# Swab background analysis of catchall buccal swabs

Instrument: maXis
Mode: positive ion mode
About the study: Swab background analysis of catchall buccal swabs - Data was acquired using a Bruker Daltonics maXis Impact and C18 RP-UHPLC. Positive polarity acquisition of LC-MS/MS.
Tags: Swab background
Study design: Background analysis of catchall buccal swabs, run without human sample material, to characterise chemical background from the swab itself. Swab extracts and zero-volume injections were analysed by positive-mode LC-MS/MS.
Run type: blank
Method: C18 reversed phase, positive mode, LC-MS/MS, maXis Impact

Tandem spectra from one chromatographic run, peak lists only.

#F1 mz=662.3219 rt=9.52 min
103.076   0.11 | 129.071   0.02 | 147.067   0.02 | 147.102   0.05 | 149.044   0.03 | 150.045   0.02 | 151.042   0.02 | 151.084   0.02 | 167.055   0.02 | 173.097   0.02 | 221.087   0.02 | 239.091   0.03 | 266.998   0.02 | 299.061   0.02 | 323.093   0.02 | 345.191   0.02 | 355.067   0.02 | 363.196   0.02 | 407.227   0.02 | 433.240   0.02 | 495.272   0.02 | 523.472   0.03 | 583.276   0.02 | 599.215   0.02 | 629.205   0.02 | 641.329   0.02 | 662.323   1.00

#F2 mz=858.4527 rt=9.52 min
103.076   1.00 | 104.078   0.08 | 117.091   0.08 | 133.086   0.07 | 147.048   0.10 | 147.102   0.43 | 148.107   0.10 | 151.086   0.09 | 173.098   0.10 | 177.114   0.07 | 191.072   0.12 | 191.127   0.10 | 195.051   0.07 | 207.083   0.09 | 235.094   0.06 | 237.081   0.09 | 238.078   0.08 | 251.062   0.07 | 251.119   0.08 | 281.047   0.09 | 299.060   0.15 | 357.062   0.08 | 363.195   0.09 | 407.224   0.11 | 451.250   0.15 | 452.252   0.06 | 495.278   0.09 | 539.301   0.08 | 540.335   0.06 | 685.361   0.09 | 789.356   0.07 | 803.394   0.06 | 855.437   0.10 | 856.099   0.09 | 856.444   0.13 | 858.453   0.20

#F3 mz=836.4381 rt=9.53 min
103.020   0.06 | 103.075   1.00 | 104.078   0.07 | 107.055   0.07 | 133.086   0.06 | 147.047   0.14 | 147.103   0.49 | 149.045   0.06 | 151.084   0.06 | 159.101   0.09 | 163.060   0.07 | 177.039   0.06 | 183.050   0.06 | 189.093   0.06 | 191.074   0.09 | 191.132   0.14 | 207.086   0.12 | 225.044   0.10 | 235.154   0.08 | 237.079   0.12 | 279.185   0.07 | 281.051   0.09 | 299.062   0.18 | 359.030   0.09 | 389.211   0.06 | 407.223   0.10 | 451.256   0.08 | 477.258   0.08 | 495.269   0.06 | 597.300   0.07 | 627.302   0.06 | 672.332   0.06 | 715.346   0.06 | 832.907   0.06 | 833.380   0.07 | 836.441   0.12

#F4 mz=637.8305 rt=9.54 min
103.075   1.00 | 115.079   0.11 | 145.068   0.11 | 147.046   0.23 | 147.102   0.41 | 149.047   0.29 | 151.084   0.21 | 167.055   0.13 | 191.076   0.12 | 207.087   0.21 | 221.084   0.30 | 225.041   0.28 | 239.096   0.13 | 249.081   0.15 | 251.111   0.12 | 268.139   0.11 | 281.049   0.13 | 299.060   0.24 | 301.058   0.12 | 301.162   0.12 | 345.192   0.13 | 355.072   0.37 | 356.069   0.16 | 389.212   0.20 | 391.212   0.13 | 407.226   0.18 | 433.241   0.15 | 597.304   0.12 | 599.214   0.19 | 627.297   0.12

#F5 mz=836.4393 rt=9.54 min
87.044   0.12 | 103.076   1.00 | 104.078   0.12 | 115.077   0.12 | 147.047   0.32 | 147.103   0.89 | 148.105   0.14 | 151.089   0.14 | 189.096   0.12 | 191.075   0.25 | 191.129   0.11 | 195.051   0.18 | 207.086   0.22 | 225.039   0.20 | 237.078   0.25 | 238.082   0.14 | 249.079   0.15 | 251.059   0.14 | 251.112   0.13 | 281.048   0.16 | 355.067   0.13 | 363.195   0.12 | 407.222   0.14 | 421.240   0.11 | 451.252   0.18 | 539.302   0.11 | 641.341   0.14 | 671.325   0.11 | 715.353   0.15 | 759.374   0.12 | 833.410   0.11 | 836.435   0.24

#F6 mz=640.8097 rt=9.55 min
103.075   0.15 | 133.086   0.02 | 147.048   0.03 | 147.103   0.05 | 149.046   0.04 | 167.055   0.03 | 173.096   0.03 | 221.083   0.02 | 239.094   0.03 | 251.110   0.02 | 261.138   0.02 | 281.051   0.02 | 285.009   0.03 | 301.160   0.03 | 345.189   0.04 | 363.201   0.02 | 389.210   0.02 | 407.227   0.03 | 433.236   0.03 | 597.304   0.04 | 599.216   0.03 | 625.565   0.05 | 627.299   0.03 | 640.809   1.00

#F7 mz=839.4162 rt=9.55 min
103.075   0.26 | 133.085   0.03 | 147.048   0.03 | 147.102   0.06 | 149.044   0.04 | 151.087   0.03 | 195.053   0.03 | 207.036   0.03 | 207.088   0.04 | 217.124   0.03 | 219.087   0.03 | 237.080   0.04 | 238.083   0.02 | 249.080   0.06 | 252.058   0.02 | 299.062   0.02 | 300.067   0.03 | 311.097   0.02 | 356.062   0.02 | 363.205   0.05 | 407.224   0.05 | 451.253   0.03 | 495.272   0.03 | 553.267   0.02 | 583.319   0.02 | 627.289   0.03 | 672.328   0.03 | 731.309   0.03 | 759.382   0.03 | 786.715   0.02 | 804.378   0.03 | 818.363   0.02 | 836.447   0.02 | 836.939   0.05 | 837.439   0.03 | 839.418   1.00

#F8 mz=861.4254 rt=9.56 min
80.055   0.03 | 103.075   0.28 | 115.075   0.04 | 133.085   0.03 | 134.092   0.03 | 147.049   0.03 | 147.102   0.10 | 147.128   0.03 | 151.084   0.06 | 160.097   0.03 | 195.118   0.03 | 207.086   0.03 | 217.122   0.03 | 220.099   0.03 | 237.080   0.04 | 281.040   0.03 | 287.149   0.03 | 299.061   0.05 | 319.169   0.03 | 363.197   0.06 | 369.123   0.03 | 407.226   0.05 | 451.250   0.05 | 490.313   0.03 | 495.278   0.06 | 583.330   0.03 | 597.309   0.03 | 741.370   0.03 | 743.334   0.03 | 759.393   0.03 | 773.344   0.04 | 816.903   0.03 | 857.940   0.03 | 858.458   0.05 | 858.948   0.04 | 861.427   1.00

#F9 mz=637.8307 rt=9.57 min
103.075   1.00 | 104.079   0.14 | 147.047   0.31 | 147.102   0.40 | 149.045   0.30 | 151.084   0.11 | 167.055   0.19 | 189.092   0.18 | 191.075   0.13 | 207.086   0.15 | 221.084   0.16 | 225.042   0.21 | 226.044   0.13 | 237.077   0.15 | 239.092   0.14 | 249.079   0.11 | 251.064   0.13 | 299.059   0.18 | 345.188   0.13 | 355.068   0.24 | 356.070   0.12 | 363.194   0.11 | 389.214   0.15 | 433.241   0.11 | 555.191   0.16 | 597.243   0.12 | 599.218   0.14 | 627.300   0.16

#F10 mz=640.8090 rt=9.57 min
103.075   0.13 | 147.063   0.03 | 147.103   0.06 | 149.046   0.06 | 160.094   0.02 | 167.058   0.03 | 177.041   0.02 | 188.091   0.02 | 207.087   0.02 | 237.082   0.03 | 239.096   0.03 | 355.067   0.03 | 363.197   0.03 | 407.227   0.03 | 451.254   0.03 | 599.221   0.04 | 625.566   0.04 | 626.571   0.03 | 628.302   0.02 | 629.298   0.02 | 640.809   1.00

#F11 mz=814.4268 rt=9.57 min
103.076   1.00 | 104.078   0.15 | 133.087   0.15 | 147.048   0.13 | 147.102   0.46 | 149.044   0.10 | 173.100   0.09 | 177.039   0.09 | 177.109   0.07 | 191.072   0.09 | 191.131   0.09 | 207.086   0.26 | 225.043   0.13 | 227.025   0.09 | 235.100   0.11 | 237.080   0.29 | 249.075   0.17 | 251.111   0.18 | 263.112   0.09 | 281.051   0.17 | 281.109   0.07 | 282.104   0.09 | 285.006   0.08 | 299.062   0.18 | 300.055   0.09 | 319.175   0.15 | 363.197   0.09 | 369.123   0.10 | 415.035   0.08 | 715.355   0.11 | 812.426   0.35 | 814.430   0.17

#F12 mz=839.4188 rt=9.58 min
89.056   0.03 | 103.076   0.23 | 129.071   0.03 | 147.050   0.03 | 147.101   0.14 | 148.103   0.03 | 151.083   0.05 | 173.099   0.04 | 191.126   0.04 | 207.032   0.03 | 207.090   0.02 | 227.049   0.03 | 237.080   0.03 | 250.082   0.03 | 262.135   0.03 | 299.059   0.05 | 300.057   0.04 | 319.174   0.04 | 363.198   0.04 | 407.230   0.05 | 434.241   0.03 | 451.257   0.05 | 539.296   0.02 | 553.276   0.03 | 583.299   0.03 | 701.306   0.03 | 702.319   0.02 | 731.308   0.03 | 775.349   0.03 | 833.388   0.03 | 836.433   0.03 | 836.933   0.03 | 837.413   0.04 | 837.442   0.03 | 839.419   1.00

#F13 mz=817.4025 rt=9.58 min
103.076   0.13 | 104.081   0.02 | 117.093   0.02 | 133.087   0.02 | 145.069   0.02 | 147.046   0.04 | 147.101   0.05 | 148.105   0.02 | 151.083   0.04 | 163.062   0.02 | 168.053   0.02 | 177.110   0.02 | 225.043   0.02 | 235.155   0.02 | 237.083   0.02 | 251.115   0.03 | 275.142   0.03 | 319.175   0.02 | 363.198   0.03 | 407.219   0.03 | 451.265   0.03 | 495.271   0.02 | 539.305   0.02 | 700.336   0.02 | 715.351   0.02 | 771.361   0.02 | 813.423   0.03 | 814.429   0.02 | 814.925   0.03 | 815.420   0.02 | 817.396   1.00

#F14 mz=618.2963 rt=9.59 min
103.075   0.11 | 125.992   0.03 | 133.089   0.03 | 147.066   0.04 | 147.102   0.04 | 149.046   0.06 | 150.047   0.03 | 167.053   0.04 | 221.085   0.03 | 239.096   0.04 | 245.937   0.02 | 269.936   0.03 | 290.930   0.03 | 291.937   0.03 | 299.060   0.03 | 311.947   0.03 | 319.173   0.04 | 331.956   0.06 | 345.189   0.02 | 353.955   0.02 | 355.066   0.03 | 373.963   0.03 | 391.216   0.03 | 393.968   0.09 | 413.978   0.04 | 415.971   0.08 | 455.989   0.09 | 457.980   0.02 | 475.991   0.12 | 477.988   0.12 | 523.217   0.03 | 540.004   0.34 | 558.017   0.12 | 597.305   0.03 | 600.217   0.02 | 618.296   1.00

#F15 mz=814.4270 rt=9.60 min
103.076   1.00 | 129.073   0.09 | 133.084   0.09 | 147.046   0.16 | 147.101   0.63 | 149.045   0.09 | 177.042   0.11 | 191.073   0.16 | 191.129   0.16 | 207.087   0.28 | 225.040   0.14 | 237.079   0.20 | 249.081   0.14 | 275.145   0.14 | 281.051   0.12 | 295.138   0.12 | 299.059   0.13 | 300.060   0.11 | 319.173   0.14 | 325.073   0.10 | 355.072   0.13 | 361.028   0.11 | 407.224   0.14 | 451.250   0.10 | 503.116   0.11 | 672.325   0.10 | 811.390   0.09 | 812.414   0.12 | 814.428   0.22

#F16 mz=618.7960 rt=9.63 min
103.076   0.13 | 125.992   0.03 | 147.100   0.03 | 149.044   0.12 | 167.055   0.04 | 204.974   0.03 | 231.119   0.03 | 269.937   0.03 | 270.922   0.02 | 287.946   0.04 | 289.940   0.04 | 291.941   0.03 | 292.922   0.03 | 329.957   0.03 | 331.954   0.10 | 333.949   0.04 | 345.184   0.03 | 351.961   0.06 | 353.954   0.04 | 393.970   0.15 | 395.962   0.04 | 396.949   0.03 | 413.977   0.08 | 415.974   0.07 | 433.247   0.03 | 455.987   0.15 | 457.986   0.06 | 475.993   0.12 | 477.988   0.24 | 523.214   0.03 | 540.004   0.62 | 558.012   0.26 | 559.028   0.03 | 583.280   0.03 | 597.312   0.03 | 618.796   1.00

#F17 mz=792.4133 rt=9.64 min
103.075   1.00 | 104.079   0.09 | 111.081   0.09 | 133.084   0.11 | 147.047   0.10 | 147.101   0.33 | 151.086   0.13 | 159.101   0.16 | 184.076   0.12 | 191.071   0.12 | 191.130   0.09 | 207.087   0.18 | 237.082   0.11 | 249.080   0.09 | 281.052   0.10 | 299.063   0.19 | 319.172   0.24 | 355.071   0.12 | 359.025   0.09 | 363.195   0.14 | 407.219   0.13 | 415.034   0.09 | 416.038   0.15 | 433.237   0.09 | 701.317   0.10 | 789.304   0.13 | 789.368   0.19 | 790.303   0.09 | 792.419   0.29

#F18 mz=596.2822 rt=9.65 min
103.076   0.04 | 147.101   0.06 | 149.044   0.08 | 167.055   0.04 | 207.086   0.03 | 221.085   0.03 | 237.076   0.03 | 239.093   0.05 | 319.174   0.06 | 345.188   0.03 | 371.065   0.02 | 389.210   0.02 | 435.240   0.02 | 525.200   0.03 | 553.283   0.03 | 596.283   1.00

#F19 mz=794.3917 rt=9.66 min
103.076   0.20 | 104.077   0.03 | 147.044   0.03 | 147.102   0.07 | 149.046   0.03 | 163.059   0.03 | 181.072   0.02 | 184.076   0.03 | 207.086   0.03 | 225.039   0.02 | 237.079   0.02 | 238.083   0.02 | 251.112   0.02 | 253.164   0.02 | 319.172   0.03 | 363.198   0.02 | 389.210   0.02 | 407.226   0.03 | 433.234   0.02 | 451.250   0.03 | 597.336   0.02 | 641.324   0.02 | 657.279   0.02 | 671.321   0.02 | 672.319   0.02 | 701.322   0.03 | 745.343   0.02 | 774.351   0.02 | 791.422   0.02 | 792.300   0.04 | 792.417   0.03 | 794.389   1.00

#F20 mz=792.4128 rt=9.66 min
103.075   1.00 | 104.079   0.07 | 147.045   0.07 | 147.101   0.26 | 148.107   0.08 | 151.083   0.10 | 163.059   0.06 | 181.074   0.06 | 189.097   0.06 | 191.074   0.05 | 191.131   0.08 | 237.077   0.09 | 251.060   0.06 | 251.114   0.06 | 281.102   0.06 | 299.062   0.05 | 319.172   0.07 | 356.063   0.06 | 363.199   0.09 | 407.224   0.07 | 495.266   0.06 | 597.308   0.06 | 738.376   0.06 | 771.357   0.05 | 789.303   0.19 | 789.376   0.08 | 790.300   0.15 | 792.401   0.07

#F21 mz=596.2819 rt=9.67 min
103.076   0.16 | 147.066   0.03 | 147.100   0.05 | 149.045   0.08 | 167.054   0.05 | 189.092   0.03 | 221.085   0.02 | 225.045   0.03 | 226.053   0.03 | 239.092   0.03 | 299.060   0.05 | 319.176   0.03 | 345.184   0.04 | 524.391   0.03 | 553.212   0.02 | 553.282   0.02 | 594.668   0.03 | 596.282   1.00

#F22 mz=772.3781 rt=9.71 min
103.076   0.23 | 117.036   0.03 | 121.100   0.02 | 147.050   0.04 | 147.102   0.07 | 184.071   0.05 | 231.116   0.03 | 237.079   0.06 | 251.112   0.02 | 267.001   0.03 | 267.063   0.02 | 299.059   0.06 | 319.175   0.04 | 361.024   0.03 | 363.198   0.03 | 386.282   0.04 | 451.248   0.02 | 569.241   0.02 | 770.408   0.03 | 772.376   1.00

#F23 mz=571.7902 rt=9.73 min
89.061   0.22 | 103.075   1.00 | 133.083   0.26 | 135.125   0.21 | 147.102   0.37 | 149.045   0.49 | 163.060   0.22 | 167.053   0.37 | 199.099   0.40 | 221.082   0.29 | 225.045   0.24 | 231.118   0.24 | 237.085   0.22 | 239.092   0.31 | 276.149   0.29 | 299.056   0.30 | 317.181   0.20 | 355.066   0.20 | 553.204   0.27 | 553.284   0.28 | 569.209   0.25

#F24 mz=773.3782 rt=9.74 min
103.077   0.18 | 145.068   0.04 | 146.093   0.03 | 147.101   0.08 | 167.051   0.04 | 173.094   0.03 | 175.059   0.04 | 184.071   0.03 | 191.126   0.03 | 212.874   0.03 | 225.042   0.05 | 249.078   0.03 | 275.142   0.05 | 319.177   0.04 | 345.184   0.03 | 355.073   0.04 | 359.025   0.03 | 364.200   0.03 | 385.278   0.04 | 408.217   0.03 | 495.221   0.03 | 533.118   0.03 | 597.294   0.03 | 671.343   0.03 | 718.348   0.03 | 759.381   0.03 | 764.741   0.03 | 768.518   0.03 | 771.387   0.04 | 771.862   0.03 | 773.377   1.00

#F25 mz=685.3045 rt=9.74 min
92.077   0.11 | 97.097   0.09 | 103.075   0.16 | 147.050   0.11 | 147.105   0.10 | 149.059   0.07 | 168.103   0.07 | 186.111   0.08 | 189.095   0.09 | 191.129   0.09 | 207.082   0.07 | 214.997   0.08 | 251.056   0.08 | 275.201   0.08 | 281.050   0.08 | 310.294   0.09 | 325.267   0.11 | 326.280   0.09 | 346.974   0.08 | 359.029   0.11 | 369.321   0.08 | 431.078   0.08 | 495.279   0.10 | 539.309   0.09 | 546.495   0.08 | 548.500   0.14 | 610.014   0.08 | 620.997   0.09 | 627.287   0.08 | 640.406   0.08 | 683.339   0.08 | 685.307   1.00

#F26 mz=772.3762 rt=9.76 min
103.075   0.21 | 104.078   0.03 | 147.073   0.04 | 147.101   0.13 | 151.083   0.04 | 159.101   0.03 | 164.099   0.03 | 184.072   0.04 | 191.132   0.03 | 207.085   0.04 | 217.123   0.03 | 227.035   0.03 | 237.078   0.04 | 249.081   0.05 | 251.055   0.03 | 251.111   0.04 | 283.051   0.03 | 319.173   0.05 | 363.194   0.06 | 364.200   0.04 | 389.213   0.03 | 390.276   0.04 | 407.232   0.04 | 451.249   0.09 | 452.238   0.03 | 495.219   0.04 | 495.274   0.04 | 509.247   0.04 | 705.870   0.03 | 717.320   0.03 | 721.859   0.03 | 769.394   0.03 | 770.391   0.04 | 772.375   1.00

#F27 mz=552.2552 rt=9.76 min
103.077   0.13 | 117.090   0.06 | 123.086   0.06 | 133.106   0.07 | 147.067   0.09 | 149.045   0.17 | 177.096   0.06 | 207.029   0.06 | 231.122   0.06 | 237.078   0.05 | 239.096   0.10 | 252.263   0.13 | 263.233   0.08 | 265.233   0.06 | 268.263   0.05 | 272.259   0.05 | 280.260   0.27 | 298.269   0.06 | 299.063   0.05 | 319.169   0.10 | 479.199   0.06 | 481.158   0.06 | 509.245   0.05 | 539.246   0.07 | 549.390   0.06 | 550.625   0.10 | 552.254   1.00

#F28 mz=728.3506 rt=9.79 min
102.070   0.03 | 103.074   0.15 | 109.100   0.04 | 121.103   0.03 | 147.048   0.03 | 147.102   0.08 | 163.060   0.03 | 164.009   0.05 | 184.072   0.05 | 225.047   0.05 | 231.116   0.03 | 247.239   0.03 | 251.121   0.04 | 275.147   0.04 | 276.149   0.04 | 309.279   0.05 | 319.175   0.05 | 339.286   0.11 | 363.199   0.05 | 363.286   0.07 | 390.268   0.05 | 407.225   0.03 | 509.258   0.03 | 553.284   0.03 | 585.526   0.03 | 681.469   0.03 | 726.532   0.03 | 728.351   1.00

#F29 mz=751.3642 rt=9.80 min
103.074   0.21 | 115.073   0.05 | 124.080   0.04 | 133.086   0.06 | 147.100   0.08 | 149.044   0.05 | 167.051   0.05 | 191.082   0.04 | 207.086   0.05 | 227.019   0.04 | 237.081   0.07 | 251.073   0.05 | 251.113   0.05 | 275.150   0.07 | 291.232   0.05 | 310.280   0.04 | 319.171   0.04 | 361.268   0.04 | 363.195   0.07 | 363.284   0.08 | 385.275   0.04 | 407.222   0.06 | 421.268   0.05 | 451.248   0.05 | 477.250   0.04 | 539.301   0.04 | 628.304   0.05 | 657.295   0.06 | 685.309   0.04 | 694.346   0.06 | 707.857   0.05 | 748.259   0.05 | 748.450   0.04 | 749.345   0.05 | 749.482   0.04 | 751.362   1.00

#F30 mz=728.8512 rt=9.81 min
103.076   0.15 | 146.098   0.03 | 147.102   0.06 | 149.039   0.03 | 163.064   0.03 | 184.073   0.13 | 191.127   0.03 | 193.069   0.03 | 231.121   0.03 | 237.078   0.04 | 266.284   0.05 | 275.147   0.04 | 285.171   0.03 | 305.284   0.03 | 309.276   0.05 | 337.270   0.03 | 339.287   0.15 | 340.289   0.03 | 363.195   0.06 | 363.289   0.04 | 390.277   0.03 | 538.331   0.03 | 539.253   0.03 | 553.284   0.03 | 628.297   0.04 | 726.422   0.03 | 728.851   1.00
